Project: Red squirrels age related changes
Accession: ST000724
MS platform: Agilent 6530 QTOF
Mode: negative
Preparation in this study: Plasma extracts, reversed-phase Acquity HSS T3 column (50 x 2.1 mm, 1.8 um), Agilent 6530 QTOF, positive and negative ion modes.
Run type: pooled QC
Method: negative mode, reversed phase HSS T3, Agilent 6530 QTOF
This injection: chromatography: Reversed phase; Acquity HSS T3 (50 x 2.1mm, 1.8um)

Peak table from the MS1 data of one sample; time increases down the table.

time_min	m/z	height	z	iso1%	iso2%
23.01	432.183	1.5e3	-	-	-
23.01	486.212	1.3e3	-	-	-
23.01	410.177	6.5e3	-	-	-
23.01	678.453	4.5e3	-	-	-
23.01	599.189	2.0e3	-	-	-
23.01	369.173	1.9e3	-	-	-
23.02	480.338	1.4e3	-	-	-
23.02	589.439	1.4e3	-	-	-
23.02	471.162	1.3e3	-	-	-
23.03	429.181	6.7e3	-	-	-
23.03	431.182	2.9e3	-	-	-
23.03	523.283	1.5e3	-	-	-
23.04	622.411	5.0e3	1	43	-
23.04	353.270	3.7e3	-	-	-
23.04	534.358	1.3e3	-	-	-
23.05	442.202	6.6e3	-	-	-
23.05	615.536	5.3e3	1	52	-
23.05	666.453	3.1e3	-	-	-
23.05	315.253	3.0e3	-	-	-
23.05	398.175	2.8e3	-	-	-
23.05	834.547	2.0e3	-	-	-
23.05	680.448	1.7e3	-	-	-
23.05	407.314	1.5e3	-	-	-
23.05	643.421	1.4e3	-	-	-
23.05	474.206	1.3e3	-	-	-
23.05	601.443	1.3e3	-	-	-
23.06	337.235	7.1e3	1	22	-
23.06	369.178	4.0e3	-	-	-
23.06	405.221	3.1e3	-	-	-
23.06	679.453	2.8e3	-	-	-
23.06	388.147	1.9e3	-	-	-
23.06	681.445	1.8e3	-	-	-
23.06	691.445	1.3e3	-	-	-
23.06	704.468	4.1e3	-	-	-
23.06	705.473	3.2e3	1	35	-
23.06	716.468	1.7e3	-	-	-
23.06	669.423	1.5e3	-	-	-
23.06	698.452	1.4e3	-	-	-
23.06	599.500	1.4e3	-	-	-
23.07	653.553	5.7e3	1	46	18
